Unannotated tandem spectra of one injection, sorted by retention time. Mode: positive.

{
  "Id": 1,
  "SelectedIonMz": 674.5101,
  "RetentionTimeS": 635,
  "peakList": [[87.0489,302],[99.0861,368],[115.0804,349],[117.0962,999],[157.1265,478],[175.1369,736],[186.1293,387],[233.1784,475],[361.2220,449],[366.2334,307],[380.2483,357],[389.2543,703],[395.2545,476],[409.2688,480],[409.7706,277],[419.2636,716],[424.2753,660],[433.2820,279],[438.2901,492],[447.2945,903],[453.2964,510],[467.3113,429],[477.3047,596],[482.3161,483],[496.3296,279],[505.3363,883],[511.3376,352],[535.3459,552],[563.3772,820],[564.3785,273],[593.3892,560],[621.4185,758],[622.4214,268],[651.4290,617]]
}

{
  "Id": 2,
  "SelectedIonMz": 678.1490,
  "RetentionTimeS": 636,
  "peakList": [[99.0855,295],[117.0961,679],[157.1083,317],[157.1275,335],[175.1371,485],[186.1278,343],[313.2011,322],[351.2271,296],[361.2216,433],[366.2334,364],[380.2491,445],[389.2530,680],[395.2554,577],[409.2691,540],[419.2647,610],[424.2755,722],[424.7757,383],[438.2902,569],[447.2939,999],[453.2955,721],[467.3109,472],[477.3038,450],[482.3163,642],[482.8197,345],[496.3289,312],[505.3349,667],[511.3394,529],[511.8387,293],[535.3472,432],[540.3553,412],[563.3766,688],[593.3867,421],[621.4195,735],[651.4299,589]]
}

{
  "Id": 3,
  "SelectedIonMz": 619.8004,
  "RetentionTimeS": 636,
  "peakList": [[99.0863,171],[108.0911,187],[115.0805,175],[117.0965,617],[157.1089,140],[157.1265,242],[175.1374,524],[186.1292,354],[215.1480,145],[233.1774,241],[255.1601,160],[313.2010,249],[331.2093,264],[342.2231,181],[351.2290,235],[351.7273,164],[371.2457,226],[380.2482,369],[380.7485,125],[389.2531,765],[409.2682,565],[409.7704,310],[429.2839,156],[438.2891,536],[438.7915,223],[447.2947,999],[448.3008,251],[467.3111,359],[467.8101,179],[496.3320,291],[505.3349,697],[506.3383,266],[525.3506,267],[554.3690,149],[563.3774,554],[564.3799,200]]
}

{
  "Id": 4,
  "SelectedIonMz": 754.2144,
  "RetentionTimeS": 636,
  "peakList": [[87.0499,290],[99.0863,421],[115.0812,365],[117.0963,999],[133.0904,323],[151.0906,193],[157.1253,379],[173.1035,164],[175.1369,700],[233.1772,370],[363.1987,167],[380.2472,189],[389.2529,252],[425.2619,189],[432.2712,202],[447.2948,420],[454.2878,185],[467.3081,171],[483.3081,184],[491.3201,176],[505.3371,355],[512.3267,188],[549.3636,162],[563.3766,249],[570.3697,163],[607.4032,172],[621.4177,318],[665.4421,166],[679.4588,310],[711.4541,281],[723.4857,237],[737.5063,339],[750.5002,302],[750.8345,285],[751.1693,424],[751.5027,165]]
}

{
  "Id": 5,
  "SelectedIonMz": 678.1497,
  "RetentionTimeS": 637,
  "peakList": [[99.0861,416],[117.0962,800],[157.1269,368],[175.1372,480],[186.1284,311],[313.2017,486],[361.2216,468],[366.2335,446],[380.2502,500],[389.2537,835],[395.2558,605],[409.2700,632],[419.2643,717],[424.2753,772],[424.7766,383],[438.2914,629],[447.2942,999],[453.2966,730],[453.7993,397],[467.3105,521],[477.3065,646],[482.3177,748],[482.8170,379],[496.3309,339],[505.3355,774],[511.3380,553],[535.3448,438],[540.3596,378],[563.3787,718],[593.3865,569],[621.4216,813],[651.4297,722]]
}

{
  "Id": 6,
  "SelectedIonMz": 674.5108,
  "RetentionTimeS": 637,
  "peakList": [[99.0856,334],[117.0964,999],[157.1272,402],[175.1374,813],[186.1289,257],[233.1791,457],[313.2007,300],[361.2231,484],[366.2346,294],[371.2436,293],[380.2502,418],[389.2528,747],[395.2542,510],[409.2699,462],[419.2643,747],[424.2752,601],[433.2809,267],[438.2929,570],[447.2958,909],[453.2968,605],[453.7988,267],[467.3109,350],[477.3051,594],[482.3165,534],[496.3337,268],[505.3368,778],[511.3386,377],[535.3473,528],[540.3593,279],[563.3792,677],[593.3870,463],[621.4200,811],[651.4321,645]]
}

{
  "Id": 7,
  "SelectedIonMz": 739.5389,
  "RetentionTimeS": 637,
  "peakList": [[87.0502,270],[99.0861,480],[115.0809,508],[117.0957,999],[133.0907,226],[157.1270,539],[175.1374,811],[233.1758,373],[377.2182,226],[409.2704,248],[419.2618,243],[432.2752,268],[433.2767,248],[435.2581,291],[447.2932,388],[461.2975,236],[467.3108,258],[491.3232,217],[504.3288,231],[505.3347,391],[535.3475,277],[563.3795,283],[621.4200,270],[623.3998,247],[651.4322,232],[665.4443,330],[667.4255,315],[679.4605,381],[695.4542,226],[709.4750,224],[725.4718,312],[735.8272,349],[736.1601,519],[736.4966,575],[736.8282,260],[737.4976,457]]
}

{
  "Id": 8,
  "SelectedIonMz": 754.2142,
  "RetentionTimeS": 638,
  "peakList": [[87.0506,263],[89.0654,231],[99.0856,428],[115.0810,335],[117.0965,999],[133.0908,378],[157.1092,210],[157.1265,506],[175.1378,863],[177.1165,235],[186.1282,370],[233.1787,503],[363.2000,210],[389.2536,523],[396.2435,248],[409.2673,280],[421.2441,225],[425.2676,210],[447.2951,516],[454.2914,320],[479.2831,218],[483.3056,280],[505.3360,408],[512.3258,247],[541.3487,272],[563.3781,347],[570.3725,277],[621.4197,372],[653.4079,309],[679.4619,489],[711.4530,380],[723.4868,238],[737.5024,477],[750.4991,441],[750.8341,439],[751.1673,276]]
}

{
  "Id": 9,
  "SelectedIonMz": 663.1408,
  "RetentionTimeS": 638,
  "peakList": [[99.0854,425],[115.0807,472],[117.0961,913],[157.1268,371],[175.1374,660],[179.1215,417],[233.1794,376],[313.2018,373],[373.2414,400],[375.2386,567],[380.2489,549],[389.2535,819],[402.2639,742],[409.2718,609],[431.2813,956],[433.2812,784],[447.2950,999],[460.3039,608],[467.3109,545],[489.3246,554],[491.3206,630],[496.3326,416],[505.3372,826],[506.3410,381],[518.3461,508],[547.3642,379],[549.3636,488],[563.3777,836],[607.4033,571],[621.4196,797]]
}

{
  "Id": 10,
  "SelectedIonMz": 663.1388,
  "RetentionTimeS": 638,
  "peakList": [[115.0811,352],[117.0960,939],[157.1269,382],[175.1380,592],[233.1787,348],[313.2018,362],[373.2412,514],[375.2377,554],[380.2490,419],[389.2538,788],[402.2614,643],[402.7628,328],[409.2690,516],[431.2801,714],[433.2797,828],[438.2903,587],[447.2949,999],[460.3054,746],[460.8049,447],[467.3141,390],[489.3239,692],[491.3222,586],[496.3324,406],[505.3358,804],[518.3450,399],[547.3649,342],[549.3615,607],[563.3784,794],[607.4036,643],[621.4213,821]]
}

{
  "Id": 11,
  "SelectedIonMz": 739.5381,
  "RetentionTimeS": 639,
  "peakList": [[87.0492,248],[99.0857,389],[115.0800,382],[117.0960,999],[133.0905,340],[151.0910,330],[157.1266,518],[175.1374,688],[177.1169,262],[186.1285,269],[233.1794,438],[389.2551,421],[409.2693,234],[433.2773,257],[435.2603,243],[439.2823,246],[447.2964,511],[461.2944,347],[490.3182,311],[491.3237,285],[493.2985,260],[505.3374,415],[519.3321,300],[548.3555,258],[563.3776,479],[607.4034,238],[621.4175,369],[665.4454,263],[667.4256,313],[679.4600,437],[723.4875,255],[725.4658,362],[735.8276,305],[736.1609,466],[736.4955,465],[737.5041,491]]
}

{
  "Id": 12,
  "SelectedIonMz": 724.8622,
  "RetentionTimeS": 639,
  "peakList": [[99.0852,387],[115.0811,429],[117.0959,999],[157.1281,403],[175.1371,808],[215.1514,271],[233.1784,413],[361.2228,258],[375.2415,282],[405.2479,264],[419.2641,453],[424.2750,460],[447.2958,461],[453.2968,256],[468.3035,300],[475.3086,250],[477.3046,446],[482.3145,281],[505.3356,365],[511.3380,290],[535.3474,386],[563.3773,396],[593.3882,470],[607.4035,270],[651.4291,470],[665.4447,266],[677.7958,258],[679.4620,319],[681.4439,248],[709.4722,382],[721.4885,691],[721.8212,860],[722.1544,434],[722.4904,294]]
}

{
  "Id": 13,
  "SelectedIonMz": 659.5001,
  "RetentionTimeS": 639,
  "peakList": [[99.0856,319],[115.0804,384],[117.0959,826],[157.1261,415],[175.1371,868],[186.1281,319],[233.1777,419],[313.2023,319],[373.2411,435],[375.2367,566],[380.2483,375],[389.2547,863],[402.2635,599],[409.2702,559],[431.2819,597],[433.2794,709],[438.2910,439],[447.2946,999],[460.3032,540],[460.8072,396],[467.3116,469],[489.3228,454],[491.3202,666],[496.3320,310],[505.3370,814],[518.3450,295],[525.3535,308],[547.3638,283],[549.3624,566],[563.3782,802],[607.4053,663],[621.4189,700]]
}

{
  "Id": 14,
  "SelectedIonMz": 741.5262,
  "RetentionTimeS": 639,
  "peakList": [[87.0494,389],[99.0859,507],[115.0801,584],[117.0959,999],[133.0905,370],[151.0901,433],[157.1271,376],[175.1373,573],[186.1297,416],[380.2496,459],[389.2541,608],[403.2540,513],[409.2696,615],[432.2731,624],[433.2800,372],[435.2584,374],[438.2900,560],[447.2954,702],[461.2933,646],[467.3116,446],[468.3046,361],[490.3182,480],[490.8189,396],[491.3211,484],[496.3321,378],[505.3368,673],[519.3344,618],[548.3552,525],[551.3448,395],[563.3766,554],[577.3781,406],[621.4202,619],[667.4282,386],[679.4624,601],[725.4698,555],[737.5015,760]]
}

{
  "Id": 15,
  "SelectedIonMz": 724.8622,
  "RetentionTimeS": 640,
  "peakList": [[87.0496,291],[99.0857,411],[115.0804,365],[117.0960,999],[157.1262,399],[175.1374,579],[233.1782,317],[389.2537,360],[409.2683,252],[419.2621,254],[424.2756,239],[433.2781,223],[438.2895,267],[439.2810,239],[447.2927,493],[449.2722,279],[453.2919,259],[468.3015,301],[477.3051,226],[491.3185,226],[497.3206,256],[505.3361,355],[526.3442,231],[563.3767,308],[565.3544,215],[621.4202,305],[623.3976,243],[637.4133,232],[651.4293,224],[665.4422,226],[679.4618,308],[681.4406,286],[709.4699,228],[721.1447,230],[721.4875,417],[721.8218,439]]
}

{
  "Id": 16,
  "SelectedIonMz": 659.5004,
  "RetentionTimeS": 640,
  "peakList": [[99.0852,405],[117.0958,924],[157.1270,487],[175.1374,655],[186.1277,434],[233.1782,519],[313.2007,374],[371.2428,314],[373.2394,450],[375.2371,592],[380.2489,492],[389.2530,806],[402.2609,539],[409.2692,643],[431.2810,629],[431.7846,316],[433.2769,963],[438.2908,589],[438.7927,350],[447.2947,999],[460.3034,606],[460.8037,391],[467.3104,458],[489.3240,530],[491.3196,749],[496.3325,351],[505.3360,897],[506.3395,308],[518.3450,319],[549.3612,710],[563.3781,815],[607.4036,650],[621.4202,779]]
}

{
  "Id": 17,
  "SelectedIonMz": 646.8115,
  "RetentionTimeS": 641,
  "peakList": [[87.0497,189],[115.0803,203],[117.0956,550],[157.1090,190],[157.1268,279],[175.1372,475],[186.1289,277],[233.1793,216],[313.2010,288],[331.2104,255],[351.2280,211],[371.2422,285],[380.2481,290],[389.2518,689],[409.2683,439],[438.2898,545],[438.7938,197],[445.2777,238],[447.2941,999],[448.2967,177],[467.3114,395],[467.8091,220],[496.3289,323],[496.8318,177],[505.3353,815],[506.3385,235],[525.3503,186],[561.3617,187],[563.3776,591],[564.3802,203],[621.4190,685],[622.4197,210],[643.4386,363],[643.7728,539],[644.1035,250],[644.4368,173]]
}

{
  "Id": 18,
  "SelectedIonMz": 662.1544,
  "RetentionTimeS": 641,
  "peakList": [[117.0957,791],[157.1272,387],[175.1372,630],[186.1286,338],[233.1787,288],[313.2008,331],[373.2407,407],[375.2368,550],[380.2480,315],[389.2534,795],[402.2617,554],[409.2700,448],[431.2826,556],[431.7838,293],[433.2791,700],[438.2903,489],[447.2948,999],[460.3034,606],[467.3111,428],[489.3235,430],[491.3207,730],[496.3322,335],[505.3357,856],[518.3463,348],[549.3624,595],[563.3762,722],[607.4042,608],[621.4191,760],[622.4232,259]]
}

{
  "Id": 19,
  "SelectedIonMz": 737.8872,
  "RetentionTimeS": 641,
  "peakList": [[99.0859,424],[115.0814,351],[117.0952,922],[133.0901,338],[151.0889,286],[157.1251,470],[175.1370,849],[233.1775,581],[377.2161,327],[380.2480,373],[389.2539,601],[403.2501,441],[409.2686,415],[432.2705,496],[435.2597,338],[438.2913,466],[447.2941,623],[461.2927,542],[467.3120,406],[490.3135,483],[491.3147,330],[493.2981,283],[505.3357,532],[519.3334,491],[548.3564,330],[551.3429,288],[563.3790,441],[577.3771,353],[621.4175,451],[665.4412,295],[667.4229,343],[679.4595,564],[725.4658,461],[735.4870,865],[735.8243,999],[736.1587,707]]
}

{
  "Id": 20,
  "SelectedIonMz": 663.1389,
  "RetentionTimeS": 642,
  "peakList": [[99.0857,319],[117.0959,825],[157.1258,293],[175.1370,476],[313.2017,401],[351.2288,323],[373.2404,389],[375.2379,575],[380.2491,391],[389.2529,802],[402.2615,538],[409.2698,514],[409.7713,323],[431.2819,747],[431.7834,327],[433.2793,723],[438.2897,587],[447.2946,999],[460.3023,660],[460.8045,358],[467.3101,408],[489.3209,599],[491.3209,685],[496.3321,382],[505.3371,873],[518.3463,387],[547.3611,307],[549.3617,590],[563.3766,709],[607.4022,668],[621.4178,742]]
}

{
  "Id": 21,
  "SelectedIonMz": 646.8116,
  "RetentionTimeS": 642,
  "peakList": [[99.0859,153],[115.0805,145],[117.0957,563],[157.1094,144],[157.1269,220],[175.1372,431],[186.1280,208],[233.1782,228],[313.2009,234],[331.2125,213],[351.2277,207],[371.2431,176],[380.2489,362],[389.2529,647],[390.2581,188],[409.2689,466],[409.7703,221],[438.2894,438],[438.7928,232],[445.2812,124],[447.2937,999],[448.2979,223],[467.3107,410],[467.8134,191],[496.3300,291],[496.8335,197],[503.3190,145],[505.3357,749],[506.3385,207],[525.3503,207],[554.3749,167],[563.3772,666],[564.3791,208],[621.4193,729],[622.4233,245],[643.7707,206]]
}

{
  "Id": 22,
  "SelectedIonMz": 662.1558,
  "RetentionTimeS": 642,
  "peakList": [[99.0860,381],[115.0797,332],[117.0961,902],[157.1260,403],[175.1372,701],[233.1783,381],[313.2018,382],[331.2126,326],[371.2429,317],[373.2390,437],[375.2377,720],[380.2491,421],[389.2527,905],[402.2609,613],[409.2695,615],[431.2813,682],[431.7859,344],[433.2786,918],[438.2908,573],[447.2943,999],[460.3028,779],[460.8044,337],[467.3111,536],[489.3227,587],[491.3216,820],[496.3316,334],[505.3348,900],[518.3452,478],[547.3630,386],[549.3611,748],[563.3766,821],[607.4009,856],[621.4169,923]]
}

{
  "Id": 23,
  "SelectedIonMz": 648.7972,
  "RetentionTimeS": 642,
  "peakList": [[115.0806,191],[117.0961,504],[157.1077,243],[157.1266,190],[175.1369,475],[186.1280,240],[233.1778,237],[313.2019,362],[322.2075,191],[331.2111,291],[351.2281,326],[371.2433,283],[380.2492,524],[380.7495,295],[389.2526,813],[390.2570,190],[409.2690,748],[409.7700,299],[438.2906,700],[438.7906,318],[447.2943,999],[448.2975,287],[467.3113,674],[467.8133,325],[496.3322,495],[496.8305,267],[503.3210,209],[505.3357,935],[506.3388,277],[525.3529,388],[525.8541,220],[554.3745,233],[563.3775,797],[564.3821,304],[621.4188,947],[622.4238,367]]
}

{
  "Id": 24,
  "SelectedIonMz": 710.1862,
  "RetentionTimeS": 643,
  "peakList": [[99.0855,628],[108.0908,290],[115.0796,387],[117.0958,999],[133.0913,281],[157.1267,545],[175.1373,760],[233.1784,543],[389.2530,604],[405.2457,409],[409.2700,362],[417.2668,359],[419.2621,343],[431.2836,320],[433.2778,304],[438.2907,497],[446.2888,453],[447.2952,689],[463.2874,420],[475.3084,456],[504.3275,380],[505.3352,592],[521.3312,414],[533.3544,430],[549.3609,343],[562.3704,317],[563.3754,523],[579.3720,392],[607.4028,306],[621.4189,555],[637.4115,398],[679.4608,579],[695.4558,546],[706.8130,322],[707.1495,520],[707.4766,476]]
}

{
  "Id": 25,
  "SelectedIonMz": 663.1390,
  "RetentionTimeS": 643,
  "peakList": [[99.0855,350],[115.0802,364],[117.0958,918],[175.1373,515],[313.2019,355],[371.2442,343],[373.2403,455],[375.2373,660],[380.2499,539],[389.2538,818],[402.2628,611],[409.2699,678],[431.2829,756],[431.7842,330],[433.2791,845],[438.2914,703],[447.2956,999],[460.3056,705],[460.8045,394],[467.3103,522],[489.3241,658],[489.8277,361],[491.3204,815],[496.3336,432],[505.3363,835],[518.3461,415],[547.3610,363],[549.3624,714],[563.3780,805],[607.4048,694],[621.4203,863]]
}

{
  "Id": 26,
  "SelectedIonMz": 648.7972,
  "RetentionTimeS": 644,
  "peakList": [[99.0860,156],[117.0962,464],[157.1086,215],[157.1267,169],[175.1373,397],[186.1288,286],[233.1791,233],[313.2018,353],[331.2117,291],[342.2229,167],[351.2292,315],[371.2425,295],[380.2489,644],[380.7509,205],[389.2534,788],[390.2558,192],[409.2700,783],[409.7706,320],[429.2867,185],[438.2906,830],[438.7917,374],[447.2943,999],[448.2970,245],[467.3120,701],[467.8128,379],[496.3312,490],[496.8346,279],[505.3355,791],[506.3388,277],[525.3524,365],[525.8543,184],[554.3735,259],[563.3773,783],[564.3828,257],[621.4193,885],[622.4214,318]]
}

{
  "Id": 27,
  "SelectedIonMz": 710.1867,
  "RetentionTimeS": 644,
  "peakList": [[87.0504,386],[99.0857,419],[115.0805,370],[117.0958,999],[157.1279,503],[175.1375,849],[186.1289,337],[233.1782,412],[347.2068,329],[380.2489,286],[388.2459,375],[389.2532,571],[405.2498,481],[409.2693,407],[417.2689,441],[419.2654,290],[433.2806,346],[438.2933,350],[446.2887,451],[447.2950,928],[463.2898,398],[475.3107,520],[504.3301,395],[505.3366,691],[521.3321,397],[533.3510,435],[563.3791,657],[579.3727,336],[607.4061,299],[621.4189,657],[637.4156,438],[679.4600,685],[695.4568,554],[707.1484,361]]
}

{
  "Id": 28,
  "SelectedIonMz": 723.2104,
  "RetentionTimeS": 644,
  "peakList": [[99.0860,331],[115.0802,355],[117.0960,999],[157.1265,411],[175.1381,888],[186.1287,370],[233.1790,394],[333.1915,296],[380.2495,368],[381.2403,385],[389.2567,490],[391.2346,416],[409.2707,404],[410.2611,446],[438.2895,444],[439.2815,561],[447.2958,713],[449.2765,486],[467.3121,427],[468.3038,483],[468.8024,301],[497.3224,574],[505.3371,519],[507.3160,393],[526.3434,452],[526.8454,297],[555.3654,312],[563.3791,613],[565.3592,337],[621.4186,619],[623.4025,372],[679.4609,642],[681.4429,458],[720.8151,718],[721.1503,781],[721.4869,682]]
}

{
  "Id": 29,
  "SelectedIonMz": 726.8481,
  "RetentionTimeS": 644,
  "peakList": [[99.0852,500],[117.0962,895],[157.1271,433],[175.1368,677],[177.1163,376],[233.1799,385],[313.2008,398],[371.2423,391],[380.2485,656],[381.2379,438],[389.2527,741],[391.2321,445],[409.2668,602],[410.2597,551],[438.2891,658],[439.2797,821],[447.2938,943],[449.2747,512],[467.3091,534],[468.3023,999],[468.8038,417],[496.3326,451],[497.3231,888],[497.8236,435],[505.3354,914],[507.3156,494],[526.3435,578],[526.8411,368],[555.3671,585],[555.8678,376],[563.3768,705],[584.3868,417],[621.4161,644],[623.4003,446],[679.4635,739],[681.4426,561]]
}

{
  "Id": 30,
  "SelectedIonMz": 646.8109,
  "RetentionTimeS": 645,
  "peakList": [[99.0855,142],[117.0961,528],[157.1084,187],[157.1268,147],[175.1375,398],[186.1291,194],[215.1494,141],[233.1785,234],[313.2008,287],[331.2121,242],[351.2290,178],[371.2438,227],[380.2494,377],[380.7495,153],[389.2534,675],[390.2563,164],[409.2701,481],[409.7720,212],[429.2840,133],[438.2907,540],[438.7922,274],[447.2950,999],[448.2974,230],[467.3116,447],[467.8134,218],[496.3314,358],[496.8340,195],[505.3353,792],[506.3395,212],[525.3537,270],[525.8555,154],[554.3766,152],[563.3776,764],[564.3809,233],[621.4188,818],[622.4235,302]]
}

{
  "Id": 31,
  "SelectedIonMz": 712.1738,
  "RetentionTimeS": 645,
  "peakList": [[99.0856,481],[117.0958,999],[133.0903,385],[157.1084,397],[157.1264,498],[175.1371,659],[233.1792,375],[347.2064,408],[380.2492,613],[388.2465,467],[389.2515,727],[405.2485,567],[409.2701,668],[417.2653,660],[419.2650,375],[424.2750,450],[438.2907,762],[446.2879,900],[446.7904,375],[447.2939,999],[463.2890,492],[467.3110,621],[475.3084,678],[475.8095,528],[496.3317,424],[496.8333,373],[504.3288,699],[505.3360,854],[521.3327,390],[533.3494,642],[562.3729,464],[563.3777,829],[621.4203,779],[637.4158,453],[679.4583,710],[695.4567,634]]
}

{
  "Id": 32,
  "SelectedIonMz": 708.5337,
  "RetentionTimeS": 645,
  "peakList": [[99.0855,438],[115.0807,444],[117.0960,975],[157.1274,559],[175.1374,999],[186.1286,359],[233.1789,521],[313.2026,347],[380.2479,411],[388.2475,450],[389.2524,687],[405.2469,510],[409.2699,387],[417.2669,570],[438.2893,432],[446.2875,661],[447.2943,812],[463.2923,470],[467.3117,426],[475.3089,566],[504.3284,572],[505.3361,737],[521.3305,402],[533.3483,397],[562.3685,411],[563.3779,714],[579.3732,442],[621.4189,681],[637.4152,525],[651.4317,332],[665.4470,344],[679.4608,801],[695.4583,640],[706.1420,389],[706.4722,448],[706.8143,343]]
}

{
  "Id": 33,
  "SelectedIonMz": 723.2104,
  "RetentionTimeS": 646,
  "peakList": [[115.0803,380],[117.0964,999],[157.1077,319],[157.1267,383],[175.1373,715],[186.1290,310],[233.1785,436],[380.2491,412],[381.2400,378],[389.2529,585],[391.2296,344],[409.2694,415],[410.2617,482],[438.2872,468],[439.2794,628],[447.2950,698],[449.2715,352],[467.3091,399],[468.3015,568],[496.3311,415],[497.3235,459],[505.3368,624],[507.3156,283],[526.3412,412],[526.8438,288],[563.3755,580],[565.3565,287],[621.4179,551],[623.3969,362],[679.4623,604],[681.4423,407],[697.1443,514],[697.4714,318],[720.8162,652],[721.1514,676],[721.4876,599]]
}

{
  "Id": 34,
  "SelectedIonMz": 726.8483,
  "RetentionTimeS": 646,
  "peakList": [[99.0851,434],[117.0961,779],[157.1273,416],[175.1379,609],[177.1174,385],[313.2004,488],[333.1924,400],[380.2470,534],[381.2388,563],[389.2534,725],[391.2313,490],[409.2686,604],[409.7674,349],[410.2605,803],[438.2903,606],[438.7920,368],[439.2828,885],[447.2943,999],[449.2742,447],[467.3105,653],[468.3015,979],[468.8023,424],[496.3276,410],[497.3194,806],[497.8219,416],[505.3374,699],[526.3449,661],[555.3627,457],[563.3777,806],[565.3586,362],[584.3894,450],[621.4164,682],[623.3970,504],[679.4594,759],[680.4635,395],[681.4401,558]]
}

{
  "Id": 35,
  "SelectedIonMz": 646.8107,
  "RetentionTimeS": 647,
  "peakList": [[99.0853,151],[117.0957,501],[157.1078,164],[157.1266,205],[175.1374,387],[186.1283,242],[233.1782,236],[313.2017,275],[331.2118,245],[351.2285,241],[371.2426,226],[380.2488,406],[380.7512,149],[389.2530,777],[390.2565,167],[409.2699,526],[409.7707,236],[429.2839,153],[438.2904,554],[438.7912,280],[447.2943,999],[448.2982,255],[467.3111,530],[467.8125,239],[496.3316,375],[496.8343,233],[505.3358,884],[506.3391,232],[525.3530,294],[525.8531,166],[554.3744,186],[563.3776,781],[564.3812,241],[621.4194,874],[622.4232,338]]
}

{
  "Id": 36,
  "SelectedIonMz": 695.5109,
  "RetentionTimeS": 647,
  "peakList": [[87.0492,374],[99.0859,503],[115.0812,374],[117.0959,999],[157.1267,594],[175.1369,764],[186.1277,321],[233.1777,395],[313.2008,345],[361.2212,385],[366.2342,367],[371.2452,297],[389.2527,745],[395.2521,507],[409.2690,467],[419.2639,680],[424.2753,593],[438.2900,585],[447.2947,814],[453.2954,519],[467.3108,452],[477.3035,719],[482.3134,420],[496.3331,368],[505.3357,798],[511.3369,433],[511.8412,310],[535.3451,497],[563.3776,698],[593.3868,496],[621.4194,611],[648.1081,300],[648.4417,461],[651.4287,638],[679.4610,797]]
}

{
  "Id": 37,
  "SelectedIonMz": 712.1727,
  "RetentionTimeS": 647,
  "peakList": [[99.0856,427],[117.0958,786],[157.1265,412],[175.1369,594],[313.2020,349],[359.2251,358],[380.2490,504],[388.2455,641],[389.2530,590],[405.2470,534],[409.2698,564],[409.7711,351],[417.2664,744],[438.2887,630],[446.2876,736],[446.7888,439],[447.2957,999],[463.2897,504],[467.3102,509],[475.3083,731],[475.8085,388],[496.3300,389],[504.3267,714],[504.8305,357],[505.3356,800],[521.3303,423],[533.3519,557],[533.8532,400],[562.3706,439],[563.3759,865],[579.3698,539],[621.4175,777],[637.4131,435],[679.4572,827],[680.4641,387],[695.4551,576]]
}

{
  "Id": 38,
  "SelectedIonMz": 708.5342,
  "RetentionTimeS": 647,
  "peakList": [[99.0858,506],[115.0802,376],[117.0957,958],[133.0906,354],[157.1263,643],[175.1372,866],[233.1782,473],[313.2031,341],[347.2054,403],[380.2491,408],[388.2457,418],[389.2532,680],[405.2496,539],[409.2684,553],[417.2671,597],[438.2895,652],[446.2888,578],[447.2939,999],[463.2895,508],[467.3105,398],[475.3085,691],[496.3309,339],[504.3308,655],[505.3362,745],[521.3318,416],[533.3493,502],[562.3712,316],[563.3749,672],[579.3717,461],[621.4170,744],[637.4136,515],[679.4588,789],[695.4544,576],[706.1380,552],[706.4696,598],[706.8089,408]]
}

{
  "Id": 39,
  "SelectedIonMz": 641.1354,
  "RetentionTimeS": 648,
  "peakList": [[87.0498,225],[99.0857,242],[108.0914,177],[115.0803,248],[117.0960,671],[157.1092,181],[157.1265,306],[175.1371,532],[186.1286,252],[233.1782,274],[313.2016,312],[331.2123,289],[351.2263,194],[371.2422,204],[380.2486,333],[389.2523,724],[390.2555,132],[409.2696,357],[409.7717,139],[429.2869,145],[438.2895,476],[438.7941,162],[447.2941,999],[448.2971,214],[467.3092,405],[467.8139,140],[487.3258,131],[496.3325,303],[496.8344,134],[505.3360,945],[506.3391,201],[525.3511,163],[563.3783,720],[564.3817,208],[621.4192,639],[622.4236,189]]
}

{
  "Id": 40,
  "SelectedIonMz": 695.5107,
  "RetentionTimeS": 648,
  "peakList": [[87.0496,298],[99.0861,340],[115.0804,352],[117.0961,999],[157.1083,317],[157.1267,446],[175.1372,723],[186.1278,360],[233.1778,396],[361.2222,474],[366.2343,315],[371.2417,278],[380.2519,405],[389.2533,622],[395.2542,508],[409.2712,586],[409.7717,281],[419.2646,691],[424.2754,641],[424.7776,302],[438.2906,497],[447.2962,888],[453.2975,687],[467.3107,450],[477.3049,626],[482.3178,475],[482.8210,275],[505.3358,806],[511.3380,448],[535.3480,514],[540.3588,381],[563.3787,670],[593.3876,544],[621.4213,666],[651.4296,693],[679.4603,693]]
}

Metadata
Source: Mus musculus
MS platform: impact
Sample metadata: infection phase: post; health: healthy; material: feces; time: day 90 post-infection; method: LC-MS C18 positive ESI, maXis Impact; extract: 50% methanol; treatment: uninfected control; latitude and longitude as deposited: 32.84 N, 117.26 W
